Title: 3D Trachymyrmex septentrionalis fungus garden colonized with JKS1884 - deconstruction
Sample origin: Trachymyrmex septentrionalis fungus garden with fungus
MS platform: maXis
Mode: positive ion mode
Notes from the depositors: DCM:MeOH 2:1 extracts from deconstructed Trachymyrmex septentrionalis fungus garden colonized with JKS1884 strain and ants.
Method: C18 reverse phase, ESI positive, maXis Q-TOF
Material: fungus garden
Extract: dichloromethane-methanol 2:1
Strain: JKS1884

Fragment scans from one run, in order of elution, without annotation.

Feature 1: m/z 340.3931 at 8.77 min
95.0892 , 8 / 111.1235 , 9 / 114.0958 , 9 / 124.1076 , 9 / 135.1178 , 10 / 140.1072 , 8 / 142.1236 , 13 / 149.1328 , 8
169.1935 , 10 / 184.1648 , 9 / 186.1818 , 9 / 296.2851 , 9 / 296.3313 , 22 / 297.0868 , 8 / 320.3503 , 10 / 338.3381 , 330
340.3922 , 1000

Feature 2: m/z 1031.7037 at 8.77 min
181.0481 , 212 / 265.1406 , 161 / 317.2135 , 136 / 333.2003 , 150 / 335.2207 , 221 / 353.1581 , 144 / 409.2164 , 141 / 433.2571 , 163
515.3259 , 139 / 517.3464 , 140 / 533.3439 , 149 / 587.3633 , 154 / 617.3656 , 163 / 629.3652 , 190 / 629.3964 , 155 / 717.4617 , 166
739.4775 , 133 / 741.4795 , 176 / 769.4833 , 244 / 771.4954 , 146 / 783.5182 , 143 / 857.5767 , 178 / 941.5996 , 205 / 943.6125 , 919
944.6148 , 509 / 945.6210 , 172 / 1029.6869 , 297 / 1031.7009 , 1000

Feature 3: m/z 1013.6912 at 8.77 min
335.2153 , 214 / 557.3464 , 288 / 571.3710 , 254 / 573.3641 , 234 / 589.3256 , 259 / 629.3717 , 221 / 629.4007 , 238 / 699.4387 , 274
713.4475 , 217 / 725.4507 , 318 / 739.4731 , 366 / 741.4350 , 265 / 741.4840 , 307 / 763.4768 , 279 / 771.4836 , 318 / 773.4730 , 198
795.4890 , 229 / 852.5616 , 203 / 866.5784 , 216 / 883.5557 , 284 / 885.5636 , 307 / 886.5626 , 265 / 923.5827 , 540 / 924.5889 , 596
925.6123 , 523 / 993.6685 , 212 / 1011.6795 , 658 / 1013.7010 , 1000

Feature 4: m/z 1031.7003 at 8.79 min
333.2040 , 100 / 335.2148 , 119 / 445.2606 , 103 / 531.3143 , 110 / 557.3486 , 102 / 605.3641 , 110 / 617.3650 , 136 / 629.3635 , 153
631.3782 , 109 / 717.4517 , 110 / 727.4620 , 95 / 729.4541 , 106 / 741.4504 , 110 / 743.4656 , 107 / 769.4888 , 139 / 771.4879 , 133
783.5038 , 118 / 813.4734 , 105 / 813.5766 , 132 / 857.5673 , 125 / 901.5555 , 128 / 903.5756 , 109 / 925.6012 , 101 / 943.6079 , 654
944.6104 , 394 / 945.6208 , 98 / 1029.6862 , 155 / 1031.6980 , 1000

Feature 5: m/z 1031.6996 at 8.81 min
207.0995 , 89 / 335.2156 , 105 / 445.2513 , 98 / 517.3430 , 107 / 557.3474 , 101 / 601.3717 , 109 / 605.3671 , 94 / 617.3651 , 142
629.3657 , 199 / 643.3793 , 110 / 685.4600 , 90 / 699.4454 , 134 / 701.4614 , 122 / 717.4557 , 121 / 741.4570 , 122 / 755.4722 , 134
759.5045 , 114 / 781.4987 , 104 / 783.4930 , 130 / 813.4783 , 100 / 853.5756 , 96 / 871.5887 , 201 / 872.5916 , 116 / 943.6130 , 655
944.6177 , 468 / 945.6226 , 122 / 1029.6855 , 106 / 1031.7034 , 1000

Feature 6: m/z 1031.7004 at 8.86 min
335.2187 , 209 / 429.2243 , 240 / 557.3469 , 252 / 573.3339 , 210 / 589.3309 , 373 / 601.3503 , 208 / 613.3372 , 215 / 629.3629 , 533
641.3781 , 183 / 653.3668 , 295 / 657.3974 , 224 / 669.3967 , 232 / 739.4470 , 186 / 741.4458 , 451 / 742.4606 , 292 / 743.4660 , 249
755.4684 , 253 / 769.4918 , 199 / 773.4429 , 276 / 781.4818 , 545 / 782.4916 , 260 / 869.5720 , 420 / 871.5961 , 218 / 901.5618 , 185
903.5789 , 686 / 904.5817 , 300 / 1029.6827 , 382 / 1031.6990 , 1000

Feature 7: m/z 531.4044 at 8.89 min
95.0869 , 154 / 105.0676 , 176 / 107.0862 , 136 / 119.0823 , 245 / 121.1015 , 200 / 131.0826 , 244 / 135.1142 , 174 / 149.1282 , 165
159.1144 , 185 / 161.1291 , 275 / 163.1468 , 135 / 175.1507 , 173 / 187.1402 , 178 / 189.1630 , 131 / 199.1475 , 161 / 203.1812 , 196
213.1622 , 147 / 215.1791 , 130 / 255.2094 , 127 / 261.2223 , 198 / 263.2403 , 117 / 333.2715 , 119 / 421.3451 , 198 / 439.3534 , 309
475.3768 , 226 / 513.3941 , 158 / 528.5504 , 117 / 531.3995 , 1000

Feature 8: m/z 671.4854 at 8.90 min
173.1357 , 36 / 207.0990 , 117 / 209.1125 , 38 / 211.0552 , 41 / 223.1266 , 52 / 247.1320 , 43 / 263.1241 , 76 / 277.2137 , 35
281.1336 , 36 / 303.1552 , 40 / 307.1530 , 34 / 335.1443 , 58 / 335.2160 , 62 / 337.2712 , 66 / 391.2435 , 81 / 392.2538 , 36
418.2653 , 83 / 431.2783 , 136 / 445.2876 , 35 / 531.3668 , 43 / 541.3519 , 42 / 542.3950 , 73 / 543.3669 , 1000 / 544.3715 , 279
545.3698 , 49 / 583.3972 , 115 / 584.3959 , 93 / 671.4873 , 109

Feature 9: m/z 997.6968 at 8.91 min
335.2202 , 231 / 505.2711 , 129 / 575.3474 , 99 / 589.3724 , 95 / 597.3785 , 130 / 645.3960 , 90 / 667.4473 , 110 / 685.4644 , 169
699.4727 , 96 / 727.4708 , 236 / 739.4729 , 149 / 740.4898 , 107 / 757.4864 , 286 / 758.4901 , 121 / 769.4866 , 97 / 779.5010 , 105
796.5809 , 157 / 797.5163 , 224 / 821.5151 , 336 / 822.5195 , 159 / 869.6057 , 91 / 891.5981 , 285 / 892.6007 , 192 / 909.6086 , 1000
910.6099 , 458 / 911.6145 , 207 / 979.6932 , 128 / 997.6966 , 771

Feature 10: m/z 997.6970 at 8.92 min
335.2191 , 254 / 505.2815 , 141 / 517.3461 , 193 / 589.3691 , 118 / 597.3776 , 147 / 685.4677 , 155 / 727.4753 , 188 / 728.4700 , 108
739.4736 , 161 / 757.4846 , 381 / 758.4861 , 154 / 769.4860 , 116 / 780.5113 , 144 / 781.4930 , 165 / 796.5839 , 184 / 797.5112 , 216
811.5612 , 121 / 821.5209 , 175 / 822.5187 , 112 / 851.5823 , 118 / 869.5769 , 226 / 891.6014 , 250 / 892.6050 , 118 / 909.6011 , 1000
910.6061 , 549 / 911.6207 , 169 / 979.6912 , 164 / 997.6953 , 671

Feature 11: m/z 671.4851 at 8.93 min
153.0546 , 25 / 207.0976 , 132 / 209.1149 , 20 / 211.0557 , 25 / 253.1019 , 18 / 259.2047 , 15 / 263.1265 , 109 / 313.2699 , 35
335.1449 , 57 / 335.2189 , 26 / 337.2702 , 51 / 338.2838 , 20 / 359.2568 , 24 / 391.2072 , 22 / 391.2399 , 22 / 405.2261 , 21
431.2786 , 35 / 449.2561 , 17 / 473.3211 , 29 / 485.2843 , 19 / 541.3516 , 48 / 542.3586 , 17 / 543.3661 , 1000 / 544.3708 , 356
545.3754 , 66 / 577.5150 , 19 / 583.3950 , 27 / 671.4877 , 38

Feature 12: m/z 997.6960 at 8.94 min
335.2189 , 442 / 433.2599 , 164 / 517.3485 , 168 / 557.3478 , 236 / 685.4634 , 187 / 686.4683 , 144 / 717.4619 , 236 / 727.4799 , 262
739.4771 , 198 / 740.4826 , 227 / 741.4837 , 175 / 757.4835 , 592 / 758.4910 , 202 / 769.4817 , 141 / 781.4858 , 483 / 782.4860 , 257
797.5254 , 151 / 821.5220 , 232 / 851.5643 , 342 / 852.5929 , 167 / 869.5737 , 725 / 870.5755 , 319 / 891.5954 , 194 / 909.6067 , 1000
910.6092 , 568 / 911.6124 , 207 / 979.6950 , 144 / 997.6954 , 669

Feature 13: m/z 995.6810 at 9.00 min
317.2118 , 414 / 335.2219 , 498 / 445.2530 , 284 / 485.2848 , 264 / 533.3418 , 267 / 557.3510 , 562 / 587.3530 , 314 / 667.4406 , 260
669.3917 , 472 / 670.4103 , 258 / 685.4551 , 480 / 725.4792 , 298 / 727.4722 , 330 / 739.4785 , 349 / 741.4735 , 353 / 757.4854 , 664
758.4937 , 300 / 779.4990 , 394 / 781.4839 , 490 / 821.5186 , 300 / 851.5634 , 424 / 869.5746 , 946 / 870.5763 , 322 / 907.5980 , 690
908.5965 , 328 / 909.6027 , 687 / 910.5999 , 514 / 995.6874 , 1000

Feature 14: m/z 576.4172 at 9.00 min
95.0878 , 46 / 109.1054 , 39 / 119.0861 , 45 / 123.1180 , 81 / 125.0977 , 73 / 135.1198 , 38 / 139.1115 , 42 / 161.1357 , 65
173.1348 , 39 / 177.1271 , 100 / 189.1107 , 38 / 195.1365 , 37 / 251.0434 , 119 / 270.3182 , 70 / 277.2148 , 88 / 282.2788 , 43
295.2276 , 55 / 307.1082 , 441 / 308.1084 , 38 / 320.2617 , 38 / 321.2596 , 47 / 363.1705 , 1000 / 364.1735 , 186 / 365.1761 , 48
419.2318 , 347 / 420.2344 , 116 / 475.2985 , 136 / 476.2983 , 39

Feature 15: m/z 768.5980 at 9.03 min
144.1041 , 95 / 236.1476 , 759 / 237.1511 , 191 / 274.1656 , 113 / 456.3624 , 249 / 457.3641 , 134 / 474.3277 , 91 / 474.3742 , 1000
475.3866 , 409 / 494.3472 , 170 / 496.3410 , 119 / 512.3544 , 406 / 513.3627 , 132 / 528.3929 , 171 / 628.4741 , 88 / 639.4962 , 139
640.4632 , 104 / 641.4937 , 74 / 680.5073 , 210 / 732.5712 , 99 / 734.5941 , 723 / 735.6005 , 407 / 750.5867 , 773 / 751.5842 , 449
752.5802 , 94 / 765.5780 , 97 / 766.5757 , 106 / 768.6007 , 101

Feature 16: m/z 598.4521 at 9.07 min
151.1115 , 10 / 161.0964 , 15 / 195.1034 , 47 / 221.1150 , 12 / 277.2186 , 16 / 299.1975 , 24 / 301.2661 , 11 / 303.2288 , 52
317.2082 , 1000 / 318.2108 , 204 / 319.2198 , 41 / 321.2452 , 65 / 356.3829 , 13 / 497.3585 , 49 / 498.3616 , 19 / 594.6757 , 28
595.6849 , 53 / 596.6343 , 19 / 596.6854 , 14 / 598.4505 , 447

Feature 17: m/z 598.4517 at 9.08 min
119.0815 , 25 / 139.1073 , 27 / 142.0777 , 15 / 195.1007 , 34 / 197.1255 , 17 / 259.2034 , 17 / 261.1297 , 16 / 268.2988 , 22
272.2895 , 15 / 277.2158 , 18 / 283.2791 , 31 / 299.2000 , 46 / 301.2151 , 19 / 303.2263 , 25 / 317.2079 , 1000 / 318.2132 , 244
319.2212 , 29 / 321.2401 , 301 / 322.2410 , 61 / 328.3144 , 23 / 356.3839 , 24 / 357.4008 , 30 / 497.3623 , 38 / 594.6829 , 96
595.4827 , 15 / 595.6845 , 186 / 596.6869 , 23 / 598.4510 , 376

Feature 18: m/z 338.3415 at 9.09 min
95.0852 , 88 / 96.0817 , 60 / 100.1208 , 55 / 106.0635 , 55 / 109.1025 , 54 / 137.1328 , 50 / 139.1171 , 53 / 144.1371 , 55
175.1505 , 54 / 180.1249 , 73 / 195.8866 , 59 / 205.1893 , 61 / 224.2439 , 59 / 242.2503 , 60 / 250.2635 , 49 / 267.1418 , 58
290.2919 , 55 / 320.3363 , 136 / 336.3486 , 120 / 338.3382 , 1000

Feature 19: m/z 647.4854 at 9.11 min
177.0890 , 162 / 193.1201 , 92 / 195.1015 , 122 / 211.0575 , 333 / 224.1371 , 80 / 230.0406 , 85 / 253.1071 , 111 / 277.2291 , 86
295.1531 , 99 / 303.1582 , 115 / 309.1685 , 104 / 309.1991 , 80 / 317.2098 , 84 / 335.2199 , 102 / 391.2445 , 144 / 394.2646 , 113
407.2771 , 451 / 463.3362 , 224 / 464.3489 , 94 / 507.3658 , 187 / 518.3936 , 227 / 559.3974 , 1000 / 560.4001 , 357 / 561.4077 , 122
629.4736 , 311 / 630.4799 , 102 / 631.4654 , 80 / 647.4871 , 319

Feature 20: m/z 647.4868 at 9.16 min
99.0798 , 114 / 147.0806 , 123 / 149.1323 , 123 / 153.0525 , 123 / 207.0979 , 119 / 211.0588 , 166 / 226.1185 , 125 / 228.1459 , 125
263.1242 , 178 / 278.2138 , 117 / 286.1393 , 184 / 301.2191 , 114 / 312.3329 , 117 / 313.2679 , 141 / 315.1895 , 116 / 350.1523 , 178
378.2272 , 222 / 391.2489 , 222 / 406.2189 , 142 / 407.2881 , 177 / 408.2792 , 116 / 411.3515 , 128 / 435.2773 , 111 / 519.3625 , 1000
520.3683 , 238 / 559.3893 , 230 / 645.4221 , 122 / 647.4865 , 348

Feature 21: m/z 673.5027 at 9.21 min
109.1039 , 35 / 119.0877 , 37 / 123.1157 , 35 / 135.1205 , 40 / 151.1118 , 37 / 187.1495 , 48 / 191.1441 , 38 / 207.0990 , 183
227.1292 , 34 / 229.1474 , 58 / 263.1270 , 108 / 263.2348 , 38 / 277.2154 , 51 / 335.1538 , 44 / 336.1524 , 38 / 339.2908 , 58
395.2351 , 36 / 420.2885 , 43 / 487.3385 , 49 / 505.3515 , 46 / 545.3825 , 1000 / 546.3901 , 343 / 547.3922 , 64 / 575.5107 , 62
576.5085 , 36 / 585.4056 , 41 / 659.4628 , 60 / 671.3969 , 58

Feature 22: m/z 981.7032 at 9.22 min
317.2086 , 200 / 335.2141 , 142 / 557.3810 , 148 / 581.3827 , 225 / 669.4708 , 215 / 711.4784 , 145 / 723.4753 , 148 / 724.4895 , 191
736.5134 , 159 / 741.4912 , 454 / 742.4969 , 137 / 753.4854 , 182 / 764.5146 , 228 / 780.5788 , 142 / 781.5291 , 322 / 782.5342 , 178
783.5298 , 136 / 793.5117 , 147 / 805.5327 , 333 / 806.5250 , 194 / 875.6013 , 449 / 876.6029 , 272 / 893.6113 , 1000 / 894.6133 , 755
895.6205 , 217 / 963.6835 , 219 / 965.7032 , 172 / 981.7042 , 673

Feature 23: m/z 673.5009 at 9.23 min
109.1020 , 78 / 131.0845 , 48 / 133.1047 , 51 / 161.1354 , 51 / 173.1302 , 51 / 189.1610 , 55 / 207.1003 , 103 / 259.2049 , 58
263.1270 , 169 / 264.1269 , 90 / 265.1557 , 57 / 277.2191 , 77 / 317.2095 , 66 / 335.1508 , 81 / 339.2857 , 118 / 475.3372 , 66
545.3829 , 1000 / 546.3822 , 281 / 547.3740 , 99 / 573.4834 , 93 / 575.4918 , 110 / 577.5046 , 62 / 578.5237 , 68 / 586.4131 , 59
657.4398 , 50 / 671.3849 , 351 / 671.5609 , 51 / 673.4961 , 85

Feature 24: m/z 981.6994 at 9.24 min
317.2066 , 213 / 319.2255 , 235 / 335.2223 , 364 / 581.3745 , 187 / 603.3922 , 170 / 629.3969 , 244 / 630.4124 , 160 / 669.4729 , 226
685.4601 , 184 / 723.4907 , 150 / 725.4820 , 143 / 740.5237 , 153 / 741.4971 , 409 / 742.5002 , 267 / 764.5188 , 247 / 780.5888 , 264
781.5149 , 290 / 782.5275 , 142 / 805.5206 , 145 / 852.6127 , 188 / 853.5801 , 193 / 875.6016 , 240 / 876.6065 , 161 / 893.6179 , 1000
894.6153 , 447 / 895.6257 , 189 / 963.6975 , 245 / 981.7089 , 567

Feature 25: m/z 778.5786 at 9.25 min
123.1195 , 10 / 134.1042 , 12 / 145.0949 , 13 / 161.1360 , 10 / 184.0752 , 44 / 190.0900 , 10 / 195.0977 , 13 / 277.2199 , 11
323.2227 , 10 / 327.1870 , 9 / 333.2039 , 19 / 335.2135 , 14 / 433.3072 , 47 / 434.3117 , 23 / 435.3154 , 31 / 496.3261 , 16
524.3318 , 10 / 536.6157 , 11 / 542.2411 , 11 / 577.3821 , 27 / 578.3679 , 13 / 587.3891 , 9 / 617.4320 , 12 / 689.4388 , 24
706.6248 , 13 / 707.6409 , 10 / 743.5308 , 12 / 778.5800 , 1000

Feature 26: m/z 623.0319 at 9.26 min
211.0946 , 39 / 245.9371 , 38 / 268.2971 , 69 / 287.9500 , 44 / 289.9443 , 60 / 291.9372 , 51 / 311.9454 , 43 / 329.9560 , 70
331.9523 , 163 / 333.9481 , 44 / 349.9660 , 37 / 351.9573 , 74 / 352.9435 , 40 / 353.9541 , 57 / 393.9690 , 242 / 395.9650 , 68
413.9735 , 186 / 415.9717 , 157 / 455.9844 , 199 / 457.9811 , 61 / 475.9922 , 237 / 477.9881 , 424 / 478.9810 , 46 / 540.0030 , 1000
541.0043 , 146 / 558.0124 , 384 / 620.7042 , 553 / 623.0314 , 823

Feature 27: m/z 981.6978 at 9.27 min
317.2062 , 325 / 335.2214 , 223 / 667.4446 , 183 / 669.4608 , 196 / 701.4582 , 422 / 723.4830 , 215 / 724.4926 , 185 / 741.4899 , 757
742.4993 , 329 / 743.4935 , 186 / 753.4890 , 274 / 765.4886 , 602 / 766.4932 , 264 / 780.5739 , 184 / 803.5031 , 219 / 805.5243 , 215
835.5780 , 669 / 836.5629 , 214 / 837.5729 , 201 / 853.5833 , 824 / 854.5872 , 611 / 875.6076 , 210 / 891.5959 , 374 / 892.5965 , 227
893.6145 , 1000 / 894.6078 , 620 / 895.6245 , 234 / 981.7060 , 785

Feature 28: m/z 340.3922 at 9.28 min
98.0955 , 33 / 109.0975 , 22 / 121.0947 , 21 / 123.0747 , 23 / 124.1177 , 21 / 140.1297 , 23 / 155.0283 , 22 / 165.0412 , 22
195.1890 , 22 / 254.1456 , 21 / 254.2621 , 22 / 264.2365 , 25 / 270.2840 , 22 / 322.3162 , 21 / 338.3419 , 163 / 340.3921 , 1000

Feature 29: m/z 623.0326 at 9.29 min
125.9916 , 56 / 267.9389 , 38 / 268.2976 , 296 / 269.3051 , 40 / 289.9412 , 96 / 290.9273 , 42 / 291.9371 , 61 / 309.9509 , 38
311.9468 , 43 / 331.9524 , 144 / 333.9514 , 48 / 351.9568 , 80 / 353.9531 , 57 / 393.9687 , 267 / 395.9652 , 48 / 413.9755 , 174
415.9678 , 129 / 455.9859 , 191 / 457.9816 , 49 / 475.9913 , 229 / 476.9958 , 44 / 477.9873 , 365 / 478.9832 , 62 / 540.0045 , 993
541.0074 , 83 / 558.0165 , 319 / 620.7036 , 559 / 623.0299 , 1000

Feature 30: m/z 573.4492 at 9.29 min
97.1026 , 27 / 107.0871 , 19 / 136.1233 , 21 / 149.1003 , 20 / 149.1386 , 22 / 151.0906 , 21 / 151.1103 , 29 / 183.0269 , 19
187.1509 , 20 / 188.1515 , 19 / 217.1256 , 21 / 219.1793 , 21 / 220.1875 , 23 / 262.2190 , 25 / 270.3120 , 40 / 274.1852 , 21
317.2083 , 1000 / 318.2075 , 190 / 319.2089 , 28 / 321.1834 , 23 / 335.1744 , 21 / 411.3590 , 46 / 443.2893 , 20 / 474.3597 , 27
570.5703 , 24 / 571.4364 , 21 / 571.6014 , 23 / 573.4467 , 579

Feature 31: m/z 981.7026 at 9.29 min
317.2080 , 569 / 541.3420 , 363 / 579.3630 , 239 / 597.3775 , 232 / 669.4444 , 253 / 701.4617 , 330 / 722.4629 , 236 / 725.4850 , 238
739.4599 , 582 / 740.4850 , 254 / 741.4861 , 687 / 742.4843 , 256 / 751.4653 , 225 / 765.4795 , 357 / 779.4954 , 517 / 803.5181 , 410
835.5703 , 278 / 853.5830 , 386 / 854.5809 , 465 / 873.5814 , 572 / 874.5903 , 227 / 891.5957 , 1000 / 892.5970 , 652 / 893.5942 , 637
894.6077 , 286 / 961.6646 , 227 / 979.6854 , 422 / 981.7001 , 595

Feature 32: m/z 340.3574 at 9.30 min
163.0303 , 25 / 233.1443 , 24 / 261.2423 , 20 / 270.2574 , 19 / 284.2984 , 26 / 338.3416 , 47 / 340.3555 , 1000

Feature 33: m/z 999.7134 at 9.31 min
335.2189 , 434 / 433.2545 , 248 / 487.2766 , 162 / 505.2752 , 138 / 517.3477 , 176 / 571.3565 , 173 / 597.3848 , 171 / 599.3958 , 196
613.3777 , 148 / 627.3909 , 286 / 639.3868 , 192 / 645.4008 , 241 / 657.3971 , 156 / 669.4008 , 202 / 670.4075 , 149 / 711.4736 , 165
712.5005 , 180 / 727.4890 , 204 / 739.4849 , 233 / 757.4905 , 146 / 823.5377 , 667 / 824.5395 , 310 / 893.6186 , 330 / 894.6263 , 243
911.6307 , 1000 / 912.6368 , 665 / 913.6420 , 240 / 999.7233 , 429

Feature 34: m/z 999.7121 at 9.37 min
335.2188 , 409 / 389.2304 , 289 / 405.2189 , 436 / 445.2559 , 414 / 557.3407 , 406 / 589.3694 , 353 / 605.3644 , 507 / 617.3678 , 296
629.3694 , 576 / 645.3964 , 519 / 669.3992 , 583 / 685.4651 , 403 / 686.4705 , 275 / 699.4445 , 401 / 717.4536 , 400 / 739.4831 , 517
740.4814 , 301 / 757.4859 , 1000 / 758.4843 , 371 / 781.4926 , 343 / 783.5008 , 665 / 851.5648 , 345 / 853.5897 , 306 / 871.5970 , 728
872.5950 , 321 / 911.6243 , 905 / 912.6264 , 567 / 999.7083 , 968

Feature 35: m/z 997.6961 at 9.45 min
333.2003 , 370 / 335.2207 , 289 / 525.3497 , 298 / 531.3256 , 259 / 601.3566 , 327 / 613.3330 , 545 / 653.4745 , 251 / 669.4659 , 312
685.4677 , 593 / 686.4637 , 298 / 723.4503 , 256 / 725.4944 , 570 / 726.5035 , 364 / 739.5157 , 291 / 741.4424 , 383 / 743.4691 , 675
744.4642 , 382 / 749.5035 , 483 / 763.5281 , 314 / 765.4886 , 349 / 837.5992 , 599 / 838.5964 , 384 / 851.5986 , 542 / 871.5879 , 784
872.5883 , 318 / 909.5966 , 954 / 910.6235 , 601 / 997.6914 , 1000

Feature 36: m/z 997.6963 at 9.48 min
333.2032 , 274 / 459.2746 , 189 / 540.3743 , 180 / 571.3582 , 175 / 585.3452 , 167 / 685.4632 , 292 / 697.4661 , 183 / 707.4914 , 235
709.4636 , 194 / 709.4942 , 239 / 723.4969 , 309 / 725.4943 , 1000 / 726.4990 , 352 / 739.5050 , 347 / 744.4698 , 199 / 750.4952 , 173
835.5869 , 200 / 837.5878 , 508 / 838.6108 , 309 / 851.5971 , 239 / 852.5920 , 253 / 853.6013 , 193 / 869.5715 , 398 / 870.5698 , 219
871.5867 , 196 / 909.6063 , 387 / 910.5987 , 249 / 997.6902 , 633

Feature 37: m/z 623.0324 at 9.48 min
287.9460 , 59 / 289.9394 , 37 / 291.9308 , 45 / 300.2906 , 42 / 311.9462 , 49 / 329.9572 , 38 / 331.9508 , 105 / 343.2266 , 36
351.9574 , 94 / 353.9550 , 54 / 354.9513 , 38 / 373.9730 , 35 / 393.9712 , 193 / 395.9705 , 54 / 411.9830 , 35 / 413.9777 , 133
415.9686 , 133 / 455.9900 , 187 / 457.9875 , 59 / 475.9958 , 208 / 477.9913 , 399 / 478.9736 , 60 / 540.0060 , 1000 / 541.0108 , 94
558.0140 , 316 / 559.0156 , 41 / 620.7067 , 792 / 623.0312 , 898

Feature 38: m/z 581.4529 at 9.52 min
95.0906 , 96 / 109.0969 , 71 / 110.0995 , 55 / 121.1067 , 45 / 123.1125 , 54 / 125.1245 , 48 / 149.1338 , 48 / 153.0911 , 50
268.2915 , 95 / 269.2952 , 50 / 273.2958 , 46 / 282.3226 , 51 / 296.3172 , 61 / 300.3249 , 836 / 301.2110 , 392 / 301.3202 , 121
302.2151 , 117 / 303.2310 , 123 / 312.3019 , 49 / 324.3098 , 53 / 324.3643 , 102 / 446.0887 , 45 / 535.5839 , 48 / 562.6210 , 75
563.6378 , 55 / 578.6266 , 1000 / 579.4969 , 53 / 579.6269 , 627

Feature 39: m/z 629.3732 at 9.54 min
111.1219 , 25 / 119.0856 , 29 / 123.1181 , 29 / 135.1196 , 30 / 173.1524 , 44 / 243.2119 , 47 / 268.2969 , 107 / 269.2969 , 54
309.1545 , 25 / 310.3158 , 27 / 311.3138 , 31 / 337.3136 , 25 / 349.2303 , 29 / 474.3162 , 37 / 486.3611 , 26 / 557.5203 , 26
627.5170 , 34 / 629.3723 , 1000

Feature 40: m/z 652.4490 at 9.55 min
147.1143 , 52 / 307.1062 , 72 / 310.3086 , 50 / 327.0567 , 55 / 340.3947 , 77 / 341.3880 , 50 / 356.3893 , 75 / 383.1422 , 159
383.2578 , 54 / 384.1411 , 57 / 399.2318 , 54 / 439.2004 , 619 / 440.1987 , 141 / 495.1989 , 76 / 495.2668 , 1000 / 496.2668 , 430
551.2751 , 53 / 551.3253 , 791 / 552.3298 , 237 / 553.3320 , 84 / 554.3286 , 65 / 607.3878 , 382 / 608.3881 , 107 / 648.7376 , 251
649.5063 , 49 / 649.7380 , 566 / 650.6769 , 55 / 650.7424 , 285

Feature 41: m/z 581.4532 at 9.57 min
128.1422 , 64 / 138.0902 , 62 / 233.2356 , 68 / 256.2990 , 127 / 264.2687 , 64 / 266.2842 , 88 / 268.3086 , 58 / 269.3020 , 93
282.2761 , 99 / 285.2575 , 61 / 285.3439 , 63 / 296.3265 , 214 / 300.3259 , 433 / 301.2144 , 79 / 301.3286 , 158 / 302.2144 , 67
303.2226 , 58 / 313.3627 , 62 / 324.3658 , 144 / 339.3803 , 65 / 350.2426 , 61 / 352.3969 , 79 / 562.6261 , 69 / 578.5195 , 83
578.6235 , 910 / 578.6576 , 1000 / 579.6366 , 586 / 579.6570 , 588

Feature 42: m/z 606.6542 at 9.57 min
133.1037 , 25 / 151.1534 , 24 / 166.1271 , 25 / 184.1354 , 25 / 267.2718 , 37 / 282.3111 , 29 / 289.1049 , 29 / 295.2464 , 30
296.1641 , 25 / 296.3326 , 80 / 298.3111 , 23 / 299.3473 , 44 / 300.3043 , 46 / 323.3355 , 83 / 325.2041 , 27 / 328.3573 , 27
328.3937 , 30 / 336.3694 , 23 / 340.3907 , 25 / 352.3936 , 66 / 436.9798 , 24 / 449.5157 , 25 / 507.3928 , 29 / 590.6649 , 32
591.6659 , 27 / 604.5277 , 23 / 604.6686 , 48 / 606.6527 , 1000

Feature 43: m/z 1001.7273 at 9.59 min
253.0670 , 273 / 389.2269 , 340 / 405.2256 , 334 / 421.2601 , 280 / 447.2332 , 247 / 477.2610 , 269 / 565.3300 , 231 / 587.3542 , 285
589.3643 , 268 / 599.3586 , 237 / 605.3588 , 552 / 606.3689 , 219 / 629.3654 , 656 / 687.4849 , 448 / 699.4498 , 474 / 717.4678 , 220
718.4595 , 220 / 719.4862 , 285 / 729.4639 , 252 / 759.5068 , 552 / 783.4987 , 457 / 854.5836 , 241 / 871.5851 , 380 / 872.5984 , 285
873.5946 , 292 / 913.6335 , 671 / 914.6484 , 374 / 1001.7208 , 1000

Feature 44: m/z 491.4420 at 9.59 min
109.0982 , 65 / 132.0858 , 54 / 150.1354 , 55 / 242.2706 , 58 / 316.7953 , 71 / 360.2456 , 61 / 489.2674 , 69 / 489.4278 , 410
491.4433 , 1000

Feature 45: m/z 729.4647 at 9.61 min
95.0887 , 107 / 109.1056 , 170 / 120.9684 , 303 / 162.9781 , 131 / 205.1133 , 98 / 219.0053 , 264 / 233.0168 , 140 / 233.1547 , 227
234.1570 , 189 / 278.0164 , 108 / 291.0246 , 170 / 303.0966 , 168 / 317.2109 , 157 / 347.0918 , 150 / 367.2833 , 102 / 415.2239 , 205
441.2151 , 109 / 487.2387 , 169 / 489.3513 , 142 / 497.2826 , 1000 / 498.2831 , 454 / 501.3570 , 377 / 575.5026 , 154 / 576.5069 , 130
597.4807 , 146 / 599.3226 , 233 / 613.4877 , 242 / 615.4828 , 128

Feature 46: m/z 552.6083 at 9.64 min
125.1019 , 65 / 187.1170 , 52 / 224.2493 , 50 / 226.2489 , 47 / 245.1950 , 57 / 267.2674 , 262 / 268.2693 , 134 / 282.2796 , 73
284.3299 , 192 / 285.3316 , 56 / 296.3323 , 527 / 297.3362 , 133 / 298.3076 , 74 / 300.3218 , 100 / 307.1406 , 48 / 310.3353 , 86
338.3705 , 51 / 352.3648 , 49 / 356.3877 , 821 / 357.3925 , 221 / 385.2942 , 56 / 534.6094 , 117 / 535.5562 , 47 / 535.6099 , 72
549.6063 , 51 / 550.4904 , 45 / 550.6209 , 1000 / 552.6037 , 954

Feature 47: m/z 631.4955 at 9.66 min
306.1311 , 15 / 324.2041 , 20 / 342.2133 , 20 / 362.1895 , 38 / 418.2481 , 211 / 419.2593 , 35 / 474.3134 , 1000 / 475.3159 , 336
476.3213 , 43 / 530.3752 , 671 / 531.3794 , 282 / 532.3748 , 24 / 586.4394 , 357 / 587.4411 , 188 / 588.4241 , 20 / 588.4498 , 24
631.4947 , 24

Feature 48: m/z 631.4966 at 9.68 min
124.0885 , 18 / 155.1040 , 13 / 206.0949 , 16 / 253.1298 , 15 / 263.2382 , 15 / 282.1593 , 14 / 286.1713 , 15 / 295.2173 , 18
312.3592 , 21 / 324.2016 , 30 / 342.2166 , 20 / 343.2147 , 16 / 362.1862 , 99 / 375.2411 , 18 / 398.2790 , 15 / 418.2490 , 228
419.2543 , 73 / 474.3102 , 1000 / 475.3123 , 299 / 476.3140 , 53 / 530.3771 , 540 / 531.3811 , 163 / 532.3751 , 34 / 586.4404 , 237
587.4457 , 164 / 588.4324 , 21 / 588.4778 , 20 / 629.5422 , 23

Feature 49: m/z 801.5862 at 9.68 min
195.0993 , 254 / 240.0653 , 161 / 265.1439 , 208 / 317.2092 , 134 / 335.2184 , 247 / 337.1659 , 133 / 365.1593 , 138 / 377.2712 , 124
449.2894 , 134 / 461.3568 , 218 / 467.3746 , 122 / 489.3548 , 254 / 490.3557 , 104 / 527.3312 , 102 / 545.3476 , 114 / 575.3949 , 142
617.4317 , 189 / 629.4700 , 191 / 631.4617 , 134 / 672.4935 , 169 / 673.4928 , 127 / 685.4958 , 134 / 713.4957 , 1000 / 714.5020 , 449
715.5059 , 110 / 783.5764 , 313 / 784.5766 , 207 / 801.5886 , 502

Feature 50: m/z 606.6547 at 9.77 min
95.0894 , 33 / 109.1050 , 20 / 209.1146 , 30 / 227.1629 , 20 / 237.1112 , 23 / 246.1914 , 20 / 247.1363 , 25 / 257.3016 , 23
260.2379 , 28 / 267.2735 , 51 / 284.3167 , 21 / 296.3329 , 43 / 298.3091 , 20 / 300.3213 , 31 / 301.3404 , 26 / 323.3272 , 55
324.3244 , 35 / 336.2183 , 49 / 339.3751 , 24 / 352.3894 , 49 / 353.3910 , 36 / 464.4143 , 21 / 487.4419 , 25 / 563.4404 , 23
603.3912 , 27 / 604.5069 , 31 / 604.6390 , 83 / 606.6553 , 1000

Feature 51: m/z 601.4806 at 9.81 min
101.0652 , 63 / 121.0573 , 37 / 121.0716 , 36 / 123.1016 , 41 / 124.0886 , 43 / 131.0940 , 38 / 132.0883 , 37 / 137.0935 , 35
159.1191 , 47 / 163.1485 , 36 / 195.0951 , 70 / 197.1241 , 41 / 205.1249 , 46 / 207.1017 , 102 / 221.1208 , 48 / 235.1503 , 37
298.3460 , 39 / 299.1979 , 74 / 300.1958 , 50 / 317.1085 , 45 / 317.2080 , 844 / 318.2165 , 258 / 319.2196 , 58 / 407.3949 , 41
598.5210 , 69 / 599.4565 , 50 / 599.5446 , 125 / 601.4760 , 1000
